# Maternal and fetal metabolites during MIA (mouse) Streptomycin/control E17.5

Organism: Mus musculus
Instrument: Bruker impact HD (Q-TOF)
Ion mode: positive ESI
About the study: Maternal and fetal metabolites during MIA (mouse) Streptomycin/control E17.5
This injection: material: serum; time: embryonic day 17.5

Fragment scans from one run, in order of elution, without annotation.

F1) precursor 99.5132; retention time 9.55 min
[75.9341 6], [87.9885 15], [97.0094 100]

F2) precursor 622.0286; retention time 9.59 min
[87.0431 9], [117.0951 12], [166.0135 11], [181.0592 9], [206.1158 11], [207.9202 9],
[265.0480 12], [268.1064 13], [282.1748 11], [284.8099 11], [286.1062 13], [287.9474 11],
[445.6988 9], [475.8957 9], [515.6786 13], [540.0064 12], [599.7818 10], [618.4010 9],
[618.9237 9], [619.3684 27], [619.5109 11], [622.0312 100]

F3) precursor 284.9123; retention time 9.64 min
[115.9671 67], [204.8787 25], [212.8481 25], [215.8876 22], [222.8200 25], [225.8905 39],
[226.9025 35], [233.8990 63], [238.8807 100], [238.9047 40], [239.2771 23], [242.2982 24],
[243.8878 31], [245.8819 30], [251.9088 36], [258.8909 23], [261.9015 82], [262.8901 92],
[279.9021 46], [280.9101 23], [283.2643 49], [283.2890 52]

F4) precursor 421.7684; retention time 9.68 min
[131.0012 63], [140.9882 38], [154.9972 39], [158.9995 44], [174.9669 41], [174.9952 69],
[184.0684 39], [189.0014 34], [192.9961 38], [195.0520 42], [198.0188 38], [200.9948 35],
[203.0201 45], [207.0667 66], [210.8671 34], [223.9366 41], [225.9926 34], [227.0330 52],
[231.0464 58], [243.0494 34], [337.1701 100], [357.7076 34]

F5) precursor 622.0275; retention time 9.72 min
[87.0484 9], [176.0676 14], [190.9077 11], [205.1126 15], [219.2332 11], [241.9476 11],
[245.9437 12], [250.9293 9], [289.9342 12], [290.8288 9], [290.9234 10], [310.9523 11],
[317.9433 10], [373.9583 9], [504.9932 10], [515.3303 10], [540.0082 15], [560.7178 10],
[595.3938 9], [619.3738 33], [620.3667 14], [622.0217 100]

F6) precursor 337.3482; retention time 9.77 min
[81.0725 6], [83.0855 14], [190.9983 9], [193.1987 14], [198.0147 9], [250.2531 7],
[267.2654 6], [268.2651 6], [278.7848 6], [310.9001 5], [319.1398 12], [335.1248 11],
[335.2296 7], [337.3447 100]

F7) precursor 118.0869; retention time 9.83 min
[76.9323 3], [118.0872 100]

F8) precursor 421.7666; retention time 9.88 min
[125.0010 54], [131.0014 69], [184.0758 49], [184.8850 46], [189.0081 39], [191.0093 89],
[195.0375 42], [199.0250 45], [203.0277 62], [219.0699 39], [226.0493 38], [238.0828 38],
[239.0502 68], [249.0191 51], [259.0514 46], [335.1451 38], [337.1375 43], [337.1674 100],
[340.1731 42], [341.1624 54], [354.8911 38], [395.2260 65]

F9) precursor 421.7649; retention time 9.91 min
[86.0977 41], [124.9981 54], [156.9849 24], [158.9841 24], [166.0725 23], [167.0400 29],
[177.0102 29], [184.0804 26], [189.0026 24], [192.9987 23], [195.1349 24], [242.0193 25],
[263.0564 26], [274.0495 35], [283.0584 32], [334.1682 41], [337.1653 100], [338.1730 31],
[339.1664 32], [360.7783 28], [363.1760 31], [421.7629 56]

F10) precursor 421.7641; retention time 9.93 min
[85.1008 49], [149.0223 77], [154.9986 49], [167.0021 46], [173.0105 43], [184.0739 91],
[187.1093 68], [189.0041 60], [225.0482 57], [242.0556 43], [258.0969 46], [299.1374 46],
[337.1421 71], [337.1744 100], [337.2049 48], [338.1786 54], [344.1710 51], [353.1215 51],
[359.6800 48], [378.6961 46], [405.4923 57], [421.7628 65]

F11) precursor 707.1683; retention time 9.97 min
[87.0449 23], [108.0886 6], [117.0905 18], [175.1306 10], [184.0755 7], [203.1263 6],
[223.0677 6], [226.0472 13], [233.1734 11], [247.1743 7], [283.0552 7], [287.0135 7],
[357.0721 11], [358.0674 11], [371.1019 7], [372.1137 7], [373.1033 7], [423.8381 6],
[431.0810 6], [447.1041 7], [505.1168 6], [707.1666 100]

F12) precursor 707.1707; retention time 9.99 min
[87.0425 18], [131.0367 8], [137.1066 10], [160.1273 13], [175.1369 14], [225.0448 11],
[233.1763 11], [282.2138 8], [285.0081 8], [298.0852 8], [299.0620 15], [355.0655 11],
[357.0781 8], [372.0185 7], [372.1084 10], [373.0974 8], [430.0775 9], [431.0994 9],
[445.1185 8], [446.1039 7], [705.3948 8], [707.1667 100]

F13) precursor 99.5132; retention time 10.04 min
[76.9330 16], [79.0114 41], [88.0029 22], [97.0094 100]

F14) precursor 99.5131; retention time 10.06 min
[88.0042 18], [97.0094 100], [99.5128 56]

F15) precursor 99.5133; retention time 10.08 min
[88.0045 45], [89.0003 11], [97.0112 100]

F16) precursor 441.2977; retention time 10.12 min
[85.1015 5], [87.0445 8], [88.0651 7], [174.0764 5], [181.0377 7], [184.0758 6],
[191.0040 5], [220.9784 5], [223.9981 4], [229.0408 7], [265.2570 5], [269.0847 5],
[285.1511 5], [288.0651 4], [301.0023 4], [315.1544 8], [316.1337 6], [340.3140 4],
[400.8592 4], [421.4492 5], [439.2735 6], [441.2973 100]

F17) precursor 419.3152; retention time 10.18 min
[85.1038 17], [86.0962 24], [125.0028 15], [127.1455 42], [143.0040 20], [149.0242 100],
[154.9957 18], [174.9901 24], [183.0299 13], [184.8924 17], [275.1620 18], [295.1646 22],
[315.1569 16], [333.1400 15], [335.1407 20], [337.1703 34], [338.1163 15], [339.1690 24],
[355.8173 15], [386.0272 15], [411.8533 16], [417.2498 24]

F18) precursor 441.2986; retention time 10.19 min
[139.0778 12], [184.0749 18], [187.8728 12], [192.9162 12], [200.0657 10], [209.8729 11],
[215.0213 10], [229.0441 12], [337.1796 12], [339.1497 10], [339.1799 10], [352.8223 11],
[354.1914 12], [379.3194 11], [397.7253 14], [410.6683 12], [413.7884 16], [421.7711 12],
[432.3050 14], [439.0477 9], [439.2378 11], [441.2964 100]

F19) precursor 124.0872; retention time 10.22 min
[116.9712 12], [124.0862 100]

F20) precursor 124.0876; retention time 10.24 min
[115.9640 3], [124.0873 100]

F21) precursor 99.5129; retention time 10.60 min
[88.0024 11], [97.0117 100], [97.9917 14]

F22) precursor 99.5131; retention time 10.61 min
[83.0853 25], [97.0102 100], [98.0081 30]

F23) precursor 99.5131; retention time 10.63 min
[78.9976 23], [92.9478 21], [97.0097 100]

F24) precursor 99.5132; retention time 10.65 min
[89.5034 18], [90.5093 61], [97.0084 94], [98.0068 19], [99.5125 100]

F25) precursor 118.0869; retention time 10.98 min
[76.9309 2], [118.0867 100]

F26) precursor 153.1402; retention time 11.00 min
[91.9622 6], [94.0254 11], [110.0712 7], [133.9303 5], [153.1380 100]

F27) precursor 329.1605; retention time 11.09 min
[160.9159 10], [162.9072 10], [202.9827 8], [204.9900 7], [216.8890 9], [222.8770 8],
[235.9009 9], [253.9057 19], [263.8576 18], [263.8914 7], [265.8655 10], [279.9113 8],
[280.9048 9], [283.1493 6], [284.8190 16], [285.2841 12], [293.1968 14], [304.8893 8],
[308.1859 9], [327.1557 10], [327.2542 7], [329.1577 100]

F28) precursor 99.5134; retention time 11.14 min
[88.0048 31], [97.0114 100], [98.0099 22]

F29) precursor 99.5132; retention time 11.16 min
[88.5016 17], [90.5082 16], [97.0100 100], [97.5120 15], [99.5127 59]

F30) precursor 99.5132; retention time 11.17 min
[88.0054 42], [97.0104 100], [98.0096 44]

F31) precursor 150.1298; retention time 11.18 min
[82.9444 13], [120.0676 10], [133.9285 12], [136.1011 6], [141.0618 7], [150.1288 100]

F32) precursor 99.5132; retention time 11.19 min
[79.0040 17], [88.0055 26], [92.9512 14], [97.0100 100], [98.0075 12]

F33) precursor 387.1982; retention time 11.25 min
[153.9902 9], [162.9896 6], [177.0031 12], [199.0266 8], [208.9211 9], [218.0181 10],
[233.9084 6], [253.9039 8], [278.1132 8], [283.1539 11], [300.8049 8], [321.1082 7],
[327.7918 7], [340.7819 7], [341.1954 18], [349.1565 9], [357.7798 8], [363.7845 8],
[385.1721 9], [385.1940 9], [385.2580 44], [387.1995 100]

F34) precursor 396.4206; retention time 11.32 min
[85.1004 40], [115.9622 46], [143.0054 38], [184.0725 48], [184.8858 40], [200.1982 42],
[210.8898 46], [211.0248 62], [213.0404 48], [228.2299 66], [228.9164 50], [242.2876 100],
[244.8557 54], [264.2744 36], [279.9653 52], [287.0619 48], [314.8233 48], [357.7992 38],
[367.2050 46], [373.7901 48], [394.2198 52], [394.4008 42]

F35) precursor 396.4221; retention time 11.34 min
[144.1432 8], [167.0411 7], [171.1151 5], [184.0725 8], [190.9062 7], [195.0649 6],
[219.0895 7], [228.2425 8], [246.1113 6], [265.2749 6], [305.1741 7], [306.9238 7],
[313.1695 8], [314.8090 6], [343.1700 5], [345.9914 4], [353.7983 5], [379.3130 5],
[381.7790 5], [394.1586 6], [394.3904 6], [396.4206 100]

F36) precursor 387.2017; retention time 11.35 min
[192.0866 10], [206.9934 6], [216.9275 13], [223.0218 10], [244.9051 6], [246.1494 8],
[251.0629 7], [281.0990 8], [283.1366 7], [304.9732 9], [332.7829 6], [341.1934 14],
[343.7718 9], [355.2853 11], [363.7859 6], [363.8190 8], [364.9799 11], [384.9669 14],
[385.1216 6], [385.1838 9], [385.2578 52], [387.1994 100]

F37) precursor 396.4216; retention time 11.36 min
[115.9643 4], [124.9981 5], [142.9353 5], [144.1364 5], [157.0439 4], [169.0193 3],
[176.9898 5], [187.0207 4], [215.0514 4], [285.2971 3], [349.1862 4], [350.8013 5],
[386.3281 3], [391.9722 4], [392.1098 4], [393.7558 2], [394.1517 3], [396.4196 100]

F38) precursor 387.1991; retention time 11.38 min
[80.9475 11], [82.9449 9], [148.0215 6], [180.8777 8], [182.8938 9], [184.0716 8],
[184.8882 7], [190.9003 13], [214.1645 9], [266.9156 8], [267.0791 7], [284.8221 10],
[309.6920 18], [339.3445 17], [341.2709 12], [342.1956 9], [342.7767 8], [349.0898 7],
[381.7944 12], [385.2553 19], [385.3104 10], [387.1990 100]

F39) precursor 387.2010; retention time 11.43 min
[80.9508 10], [109.0408 7], [158.9671 7], [167.0877 8], [175.0189 4], [197.8771 4],
[198.2204 9], [211.0117 8], [216.9245 7], [238.2146 7], [282.8149 6], [284.0786 4],
[284.8641 8], [285.8206 11], [326.8038 5], [339.3569 9], [342.7760 7], [351.7995 7],
[383.7829 6], [385.0182 5], [385.2581 48], [387.1976 100]

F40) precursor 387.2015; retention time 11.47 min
[80.9495 6], [119.9818 6], [126.0974 9], [138.8965 5], [148.9963 8], [168.0562 11],
[184.0764 9], [207.0668 7], [213.9746 5], [243.9271 7], [253.8645 6], [266.0340 7],
[275.9394 7], [292.0826 5], [309.1139 9], [313.0180 6], [341.1986 16], [344.9258 7],
[358.8105 6], [364.1110 6], [385.2606 62], [387.1997 100]

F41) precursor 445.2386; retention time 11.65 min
[107.9675 7], [115.9628 7], [163.0112 6], [172.9876 6], [181.0526 7], [184.0698 6],
[190.9056 8], [199.0262 10], [205.0495 8], [207.0506 6], [223.0433 11], [276.8815 6],
[281.9256 7], [289.0800 7], [305.1653 7], [342.7790 6], [388.9564 7], [392.8416 6],
[399.2280 9], [443.2772 18], [443.3278 26], [445.2408 100]

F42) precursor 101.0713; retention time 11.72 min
[98.0077 6], [101.0709 100]

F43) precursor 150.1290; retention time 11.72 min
[80.9465 7], [133.9253 4], [134.0956 6], [150.1272 100]

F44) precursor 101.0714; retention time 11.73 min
[98.0094 42], [101.0710 100]

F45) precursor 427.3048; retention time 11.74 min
[82.9429 7], [135.0071 9], [145.9999 6], [162.8926 9], [169.0446 7], [190.0156 7],
[190.9054 6], [192.9767 7], [196.9807 6], [205.0842 6], [223.1195 6], [229.0343 7],
[252.8749 6], [256.9006 13], [258.8149 7], [307.1879 6], [385.2487 7], [385.8011 6],
[399.1297 9], [402.7921 7], [406.7680 6], [427.3035 100]

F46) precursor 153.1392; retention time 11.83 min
[134.0908 9], [153.1396 100]

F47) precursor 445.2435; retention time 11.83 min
[118.9599 9], [163.0184 9], [184.0606 14], [184.8956 13], [185.0221 9], [217.0842 9],
[228.9983 9], [242.8437 7], [278.8255 7], [279.8177 9], [294.8494 7], [332.8174 9],
[368.1461 7], [388.4182 10], [399.1481 8], [399.2357 8], [405.7855 8], [417.2212 8],
[443.2695 13], [443.3378 16], [443.4098 8], [445.2427 100]

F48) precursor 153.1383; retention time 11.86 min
[91.0562 9], [135.9263 5], [153.1387 100]

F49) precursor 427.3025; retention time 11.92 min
[80.9518 11], [82.9453 7], [90.9736 16], [136.9023 7], [158.9875 7], [184.8867 10],
[208.8824 8], [222.8933 13], [240.9896 8], [243.8495 12], [256.8282 16], [256.8743 8],
[258.8954 12], [258.9487 9], [266.8611 10], [287.1762 13], [338.7822 8], [341.7771 10],
[363.8164 10], [425.2376 12], [425.2931 18], [427.3052 100]

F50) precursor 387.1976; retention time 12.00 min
[80.9472 10], [82.9446 9], [132.9928 12], [150.9302 9], [208.9163 13], [218.9186 8],
[221.0503 10], [222.0421 12], [241.9191 12], [262.8548 7], [273.0703 8], [283.1531 11],
[286.8373 7], [321.1404 15], [339.3427 9], [341.1944 31], [343.7732 11], [343.8138 7],
[373.3478 7], [385.1801 23], [385.2599 73], [387.2029 100]

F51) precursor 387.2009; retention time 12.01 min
[80.9494 18], [221.0960 4], [259.0890 9], [260.0117 4], [283.1501 17], [285.2207 6],
[323.9556 10], [324.3175 7], [338.9727 7], [339.2176 12], [339.3481 13], [341.1898 20],
[342.1527 7], [342.7606 9], [345.2345 10], [361.8242 9], [362.7900 13], [363.8513 7],
[365.8963 11], [385.2542 16], [387.1978 100]

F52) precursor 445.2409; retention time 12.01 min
[80.9475 15], [82.9472 8], [86.0952 8], [107.9683 8], [115.9650 10], [131.0014 7],
[165.1639 7], [184.0747 9], [205.0293 10], [245.0802 8], [263.0564 8], [275.8763 6],
[276.8064 8], [278.8228 7], [326.0187 9], [333.1721 8], [342.7556 8], [357.6713 8],
[399.2410 8], [443.2982 14], [443.3367 8], [445.2384 100]

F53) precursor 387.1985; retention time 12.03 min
[80.9334 7], [80.9489 9], [82.9266 11], [117.9834 14], [157.9911 9], [217.0627 6],
[217.0853 10], [225.1174 10], [246.9991 6], [275.8155 11], [285.8036 6], [322.2942 6],
[322.3263 8], [329.1663 6], [341.1933 9], [342.7887 7], [347.2972 7], [349.2817 7],
[383.9869 7], [385.2542 66], [385.2935 32], [387.1938 100]

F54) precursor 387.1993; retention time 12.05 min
[80.9444 9], [148.9955 9], [181.0873 8], [216.9295 12], [254.8321 10], [263.8930 9],
[286.9917 10], [322.3093 6], [327.1367 8], [329.2118 19], [341.1914 13], [342.1384 6],
[342.2571 6], [342.7802 7], [352.2954 13], [362.7779 5], [382.8227 6], [384.9798 6],
[385.1351 8], [385.1994 9], [385.2577 90], [387.1993 100]

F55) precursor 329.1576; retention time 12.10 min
[82.9460 18], [120.9629 7], [133.9771 7], [162.9042 10], [163.9077 7], [189.0136 7],
[208.9206 13], [213.0679 8], [215.8878 9], [225.1069 11], [230.8863 8], [237.8945 9],
[249.0598 8], [253.9026 12], [263.8846 19], [271.0712 8], [281.8969 21], [283.1460 9],
[284.8676 8], [286.9040 11], [302.8408 8], [329.1569 100]

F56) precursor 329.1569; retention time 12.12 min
[90.9776 9], [184.8960 11], [193.9681 10], [225.1088 13], [235.9009 10], [240.8710 10],
[242.8505 12], [253.9010 11], [261.8901 9], [263.8964 19], [265.8813 17], [281.0499 10],
[281.8423 9], [281.8951 19], [282.8992 18], [284.1613 10], [284.8113 12], [285.2085 12],
[308.1691 16], [327.3416 9], [327.3856 12], [329.1576 100]

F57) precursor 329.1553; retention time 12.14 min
[90.9687 7], [117.9622 6], [162.9108 5], [208.9122 7], [222.8724 9], [223.1219 9],
[232.8718 8], [233.8936 6], [235.9020 7], [242.2829 7], [245.8783 13], [251.9804 6],
[263.8897 9], [279.0196 6], [281.8133 6], [281.8983 17], [282.8927 6], [283.1489 12],
[286.9126 8], [312.0956 6], [327.2236 6], [329.1576 100]

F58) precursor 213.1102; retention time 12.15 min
[80.9567 12], [130.0868 9], [131.0901 11], [151.0056 5], [171.1898 10], [195.1228 10],
[213.1113 100]

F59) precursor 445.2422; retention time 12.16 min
[80.9493 11], [82.9442 4], [83.0486 5], [86.0981 5], [107.9692 4], [132.9884 5],
[140.0496 5], [174.0145 4], [182.8966 5], [184.8877 8], [210.9922 4], [216.9146 5],
[236.9461 4], [274.8845 6], [293.1511 6], [331.0430 4], [399.2364 13], [443.2366 4],
[443.2728 8], [443.3046 10], [443.3364 14], [445.2426 100]

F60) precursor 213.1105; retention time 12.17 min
[86.9837 6], [106.0608 6], [130.0723 8], [130.0864 17], [131.0940 8], [167.0481 8],
[197.1910 8], [213.1098 100]

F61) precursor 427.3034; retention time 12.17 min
[80.9483 11], [82.9482 7], [90.9765 7], [121.0278 8], [126.0903 9], [184.8938 7],
[200.9107 10], [206.9946 6], [256.8008 8], [259.1232 8], [261.1016 6], [285.3120 6],
[369.0990 6], [380.8473 7], [381.7800 8], [392.0856 7], [422.8163 8], [424.4520 59],
[425.0633 10], [425.2902 7], [425.4580 78], [427.3050 100]

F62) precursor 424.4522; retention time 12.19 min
[80.9480 4], [90.9766 4], [132.9896 2], [140.0669 4], [140.9045 2], [143.9556 2],
[198.0274 2], [200.2019 3], [206.8988 2], [208.9008 2], [216.9085 2], [228.2290 4],
[254.8250 2], [256.2715 2], [256.8771 2], [284.2946 2], [333.0769 2], [361.8235 2],
[373.6931 2], [377.7761 2], [388.3185 2], [424.4529 100]

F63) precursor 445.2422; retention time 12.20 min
[80.9482 6], [90.9744 8], [123.0946 6], [132.9922 7], [166.0827 5], [171.0967 10],
[173.0501 5], [177.1176 5], [194.0303 7], [218.9338 8], [238.0557 5], [276.8676 6],
[308.8802 6], [316.8114 7], [342.7939 8], [357.1928 6], [398.9245 5], [406.9858 5],
[421.3608 6], [443.0674 5], [443.3385 24], [445.2397 100]
